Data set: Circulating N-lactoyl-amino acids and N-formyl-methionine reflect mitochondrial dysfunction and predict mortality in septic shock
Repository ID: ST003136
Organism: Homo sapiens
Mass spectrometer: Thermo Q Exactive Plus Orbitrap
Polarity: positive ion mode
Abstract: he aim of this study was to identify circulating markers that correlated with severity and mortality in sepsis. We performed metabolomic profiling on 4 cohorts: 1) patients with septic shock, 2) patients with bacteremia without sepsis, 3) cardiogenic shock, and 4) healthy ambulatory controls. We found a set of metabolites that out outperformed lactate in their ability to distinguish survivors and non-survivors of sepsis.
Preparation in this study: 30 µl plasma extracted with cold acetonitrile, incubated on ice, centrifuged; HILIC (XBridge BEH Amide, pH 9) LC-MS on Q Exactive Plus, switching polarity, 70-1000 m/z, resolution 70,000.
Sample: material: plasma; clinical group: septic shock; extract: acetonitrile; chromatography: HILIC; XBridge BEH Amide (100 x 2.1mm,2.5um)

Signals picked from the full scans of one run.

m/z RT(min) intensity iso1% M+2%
293.063 5.36 1.1e7 - -
504.265 5.36 1.0e7 23 -
569.221 5.36 6.0e6 - -
273.108 5.36 4.6e6 - -
86.060 5.36 4.0e6 4 -
219.027 5.36 3.7e6 - -
104.071 5.38 4.5e7 5 -
525.195 5.38 2.6e7 - -
143.082 5.38 5.4e6 - -
86.060 5.38 3.9e6 4 -
601.106 5.40 8.7e6 22 21
563.150 5.40 3.7e6 - -
181.037 5.40 2.7e6 - -
179.982 5.42 2.1e7 4 14
277.959 5.42 7.5e6 7 20
375.936 5.42 5.5e6 - -
94.930 5.43 2.8e7 - -
557.080 5.43 1.4e7 18 23
655.057 5.43 5.2e6 26 30
481.168 5.43 4.1e6 21 -
460.239 5.43 3.9e6 20 -
519.124 5.43 2.9e6 17 14
136.940 5.47 2.6e8 2 15
234.917 5.47 1.2e8 5 22
332.894 5.47 1.0e8 7 28
176.875 5.47 6.6e7 1 23
430.871 5.47 1.9e7 9 37
528.848 5.47 1.6e7 10 40
513.054 5.47 1.4e7 19 21
290.884 5.47 1.3e7 4 28
626.825 5.47 1.1e7 13 43
611.031 5.47 7.5e6 20 30
372.829 5.47 7.4e6 7 35
437.142 5.47 4.6e6 18 -
416.213 5.47 4.1e6 20 -
475.098 5.47 3.6e6 18 -
470.806 5.47 3.2e6 8 45
336.890 5.47 3.0e6 8 -
666.760 5.47 2.6e6 23 54
724.802 5.47 2.5e6 17 54
119.925 5.49 3.0e6 - -
192.907 5.49 2.7e6 - -
469.027 5.51 8.4e6 17 21
567.004 5.51 5.6e6 20 27
393.116 5.51 4.1e6 15 -
372.186 5.51 3.6e6 14 -
431.072 5.51 3.3e6 14 12
168.977 5.53 4.6e7 - -
165.967 5.53 3.6e7 4 15
94.930 5.53 2.8e7 - -
364.931 5.53 9.2e6 4 29
266.954 5.53 7.8e6 - -
361.921 5.53 7.5e6 9 28
170.975 5.53 6.9e6 - -
263.944 5.53 6.6e6 5 24
90.055 5.55 1.2e7 3 3
173.052 5.57 7.5e6 - -
170.033 5.57 6.3e6 - -
135.096 5.57 5.8e6 - -
246.004 5.57 5.1e6 7 18
132.077 5.57 4.8e6 5 -
96.928 5.57 4.5e6 - -
211.007 5.57 3.7e6 7 14
425.001 5.57 3.4e6 - -
208.048 5.57 3.2e6 8 9
207.989 5.57 3.0e6 - -
193.038 5.57 2.8e6 - -
349.089 5.57 2.8e6 - -
203.176 5.59 4.4e6 10 -
114.032 5.61 1.2e8 3 8
189.100 5.61 6.4e6 - -
151.144 5.65 1.3e8 7 -
76.076 5.65 9.4e7 4 -
209.125 5.65 5.4e7 - -
94.930 5.65 2.0e7 - -
211.123 5.65 3.6e6 - -
171.169 5.67 2.6e8 7 1
162.113 5.67 2.3e8 8 1
120.066 5.67 1.3e7 4 -
170.092 5.67 4.5e6 - -
165.131 5.67 4.5e6 - -
177.160 5.69 1.5e7 9 -
160.901 5.69 1.1e7 - -
218.943 5.69 5.9e6 - -
78.956 5.69 3.2e6 - -
200.068 5.71 5.1e7 8 7
98.058 5.71 2.4e7 3 -
193.151 5.71 2.0e7 6 -
184.094 5.71 2.0e7 7 -
202.969 5.71 1.8e7 4 8
144.927 5.71 1.7e7 - -
120.966 5.71 1.3e7 - -
242.962 5.71 6.3e6 - -
164.029 5.71 6.1e6 - -
308.933 5.71 5.7e6 - -
153.158 5.71 5.6e6 - -
129.066 5.71 3.9e6 - -
140.995 5.71 3.7e6 - -
210.128 5.71 3.6e6 7 -
137.029 5.71 2.9e6 - -
173.126 5.71 2.5e6 - -
390.936 5.71 2.5e6 - -
104.992 5.72 3.5e8 - -
284.972 5.72 3.8e7 7 7
366.975 5.72 1.2e7 - -
191.114 5.72 7.7e6 - -
530.981 5.72 4.7e6 13 -
175.140 5.72 4.2e6 - -
275.154 5.72 3.8e6 9 -
266.097 5.72 3.4e6 - -
173.030 5.72 2.7e6 - -
102.091 5.74 2.4e7 5 -
124.073 5.74 2.3e7 5 -
122.010 5.76 1.3e7 - -
286.016 5.76 9.7e6 5 -
120.003 5.76 9.1e6 - -
140.047 5.76 7.5e6 5 7
284.009 5.76 7.3e6 7 -
268.987 5.76 4.8e6 - -
450.022 5.76 3.1e6 - -
368.019 5.76 3.1e6 - -
532.025 5.76 2.6e6 - -
104.992 5.78 4.0e8 2 -
843.020 5.78 1.0e7 21 7
925.023 5.78 4.7e6 25 7
144.985 5.78 3.3e6 - -
762.020 5.78 3.0e6 - -
353.006 5.78 2.9e6 - -
269.013 5.78 2.7e6 - -
268.984 5.80 4.7e6 - -
731.996 5.80 3.0e6 18 -
186.987 5.80 2.5e6 - -
104.996 5.82 4.3e6 - -
690.994 5.82 3.7e6 - -
104.989 5.82 3.2e6 - -
365.105 5.86 3.4e7 14 3
146.019 5.86 1.4e7 - -
105.996 5.86 7.9e6 - -
251.137 5.86 7.4e6 11 -
381.079 5.86 3.5e6 - -
333.139 5.86 3.4e6 - -
267.111 5.86 3.4e6 11 -
269.014 5.86 3.2e6 - -
447.109 5.86 2.7e6 - -
229.155 5.88 1.3e7 12 -
191.040 5.90 3.5e7 6 -
169.058 5.90 2.2e7 5 -
147.076 5.90 1.3e7 6 -
355.046 5.90 1.2e7 8 -
273.043 5.90 9.3e6 8 -
130.050 5.90 8.7e6 - -
437.049 5.90 5.9e6 11 -
519.053 5.90 5.5e6 18 -
601.055 5.90 4.5e6 16 -
295.025 5.90 2.6e6 - -
200.041 5.93 3.5e6 - -
178.059 5.93 2.7e6 - -
156.077 5.95 2.9e6 - -
153.024 5.97 7.1e6 - -
317.030 5.97 3.2e6 - -
150.014 5.97 2.8e6 - -
104.107 6.01 5.3e6 - -
177.025 6.01 4.1e6 - -
146.118 6.03 8.2e6 8 -
168.100 6.03 3.5e6 - -
239.014 6.05 5.7e6 7 -
210.957 6.09 3.8e6 - -
144.985 6.11 4.0e6 - -
160.133 6.13 7.3e6 11 -
104.989 6.15 2.5e6 - -
632.952 6.16 3.2e6 - -
226.988 6.18 6.2e7 4 1
144.985 6.18 4.8e6 - -
480.927 6.18 4.3e6 - -
293.963 6.18 3.6e6 28 -
269.014 6.18 3.4e6 - -
714.955 6.18 2.8e6 - -
673.954 6.18 2.8e6 - -
414.955 6.18 2.8e6 8 -
104.992 6.20 3.9e8 - -
608.991 6.20 7.5e6 12 -
690.994 6.20 4.1e6 42 -
509.948 6.20 3.6e6 - -
808.939 6.20 3.5e6 19 -
268.999 6.22 5.3e8 7 1
186.995 6.22 2.7e8 4 -
351.001 6.22 1.6e8 9 -
433.005 6.22 1.4e8 11 2
515.008 6.22 8.6e7 13 3
597.010 6.22 4.7e7 14 4
456.966 6.22 2.9e7 9 3
679.014 6.22 2.7e7 20 7
620.972 6.22 2.2e7 14 3
702.975 6.22 1.8e7 17 3
761.017 6.22 1.6e7 - -
526.988 6.22 1.3e7 8 -
567.990 6.22 1.1e7 10 -
843.020 6.22 9.9e6 22 7
579.970 6.22 7.1e6 10 -
866.981 6.22 7.0e6 24 -
